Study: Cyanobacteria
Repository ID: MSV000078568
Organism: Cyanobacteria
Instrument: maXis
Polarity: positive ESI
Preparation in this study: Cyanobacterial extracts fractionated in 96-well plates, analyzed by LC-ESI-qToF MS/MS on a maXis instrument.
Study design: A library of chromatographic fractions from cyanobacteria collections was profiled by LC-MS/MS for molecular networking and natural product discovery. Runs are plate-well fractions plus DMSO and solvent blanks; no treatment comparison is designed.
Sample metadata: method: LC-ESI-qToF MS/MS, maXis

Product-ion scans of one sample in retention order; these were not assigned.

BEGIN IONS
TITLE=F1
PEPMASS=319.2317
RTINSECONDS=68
129.068 8
134.989 6
146.009 6
162.871 7
162.972 100
164.966 7
167.000 9
180.983 47
181.022 9
198.988 9
203.995 10
239.048 6
239.119 6
240.987 87
242.984 12
258.994 11
266.840 7
291.078 7
END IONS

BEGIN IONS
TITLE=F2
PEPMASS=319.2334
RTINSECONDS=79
102.089 10
116.966 6
125.993 6
134.982 6
162.971 100
163.958 8
163.978 8
179.174 8
180.982 34
200.151 7
204.002 13
212.947 7
220.040 6
235.006 8
240.985 64
241.993 6
242.982 8
270.994 5
END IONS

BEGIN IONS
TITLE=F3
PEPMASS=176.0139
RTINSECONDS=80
97.994 79
101.002 45
106.998 100
107.995 14
108.992 10
110.996 8
116.003 100
117.001 32
124.002 9
125.008 18
134.977 12
136.999 70
137.996 20
139.056 11
139.957 9
146.005 60
147.001 16
156.959 15
END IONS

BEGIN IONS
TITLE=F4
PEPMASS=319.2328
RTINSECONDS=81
116.004 10
162.973 100
164.968 11
166.963 9
180.982 29
188.122 9
198.995 10
202.039 8
240.986 89
241.040 8
241.983 9
242.079 9
257.143 10
258.998 16
261.943 10
269.150 10
274.073 10
317.166 8
END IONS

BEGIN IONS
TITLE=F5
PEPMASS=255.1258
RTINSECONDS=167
120.992 47
125.099 43
135.079 43
157.014 50
157.126 47
169.050 48
173.011 45
175.073 49
185.050 46
193.082 90
196.075 44
217.123 48
221.080 51
236.902 45
237.110 100
240.049 46
249.046 44
253.106 57
END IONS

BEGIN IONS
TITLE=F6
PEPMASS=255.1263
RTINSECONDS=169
110.100 24
123.077 28
133.058 24
134.953 24
137.022 27
140.046 29
144.993 25
146.018 25
160.049 25
179.066 27
187.051 25
187.165 25
193.087 44
216.945 38
221.087 27
226.053 26
227.075 26
253.103 100
END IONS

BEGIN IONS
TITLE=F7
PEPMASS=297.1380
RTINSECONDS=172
101.003 19
117.067 11
149.060 9
149.094 14
152.037 9
168.046 10
183.031 9
185.083 10
187.076 12
190.151 10
219.099 100
220.103 35
222.150 10
237.041 14
260.124 13
278.098 11
295.114 18
295.153 18
END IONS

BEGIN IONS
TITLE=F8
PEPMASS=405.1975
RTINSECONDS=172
96.077 29
97.067 33
107.082 28
135.118 28
147.076 37
183.074 27
193.080 30
207.098 51
209.115 72
216.069 28
220.983 31
265.142 28
280.103 27
281.097 42
284.085 30
390.217 27
403.107 27
403.173 100
END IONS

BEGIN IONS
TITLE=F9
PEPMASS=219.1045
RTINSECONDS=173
99.044 60
109.102 88
121.061 100
126.029 68
133.021 62
143.051 70
145.100 60
146.045 67
147.057 63
193.082 63
194.046 60
197.102 79
201.104 76
211.085 81
215.079 67
216.195 79
217.108 86
217.165 64
END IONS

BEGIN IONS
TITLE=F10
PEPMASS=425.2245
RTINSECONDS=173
162.963 23
175.093 25
177.090 22
225.108 33
238.157 24
247.063 25
253.097 28
273.118 25
280.117 27
306.138 27
321.167 30
331.125 24
337.129 23
338.124 26
347.175 30
362.657 24
423.195 100
423.232 29
END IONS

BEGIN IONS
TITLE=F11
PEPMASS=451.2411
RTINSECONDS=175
131.089 5
145.063 5
179.110 5
219.102 6
220.126 6
248.097 5
253.102 10
253.145 7
255.120 100
256.122 10
257.125 6
280.110 5
306.103 5
353.161 5
354.134 5
448.232 8
449.212 26
449.671 5
END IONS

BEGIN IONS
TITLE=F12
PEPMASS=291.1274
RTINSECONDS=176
115.056 31
133.104 36
160.130 62
162.022 36
165.089 33
181.086 33
191.069 31
193.016 33
196.109 31
202.070 32
210.068 34
221.012 35
224.100 34
235.089 32
275.023 32
280.127 41
281.107 35
289.139 100
END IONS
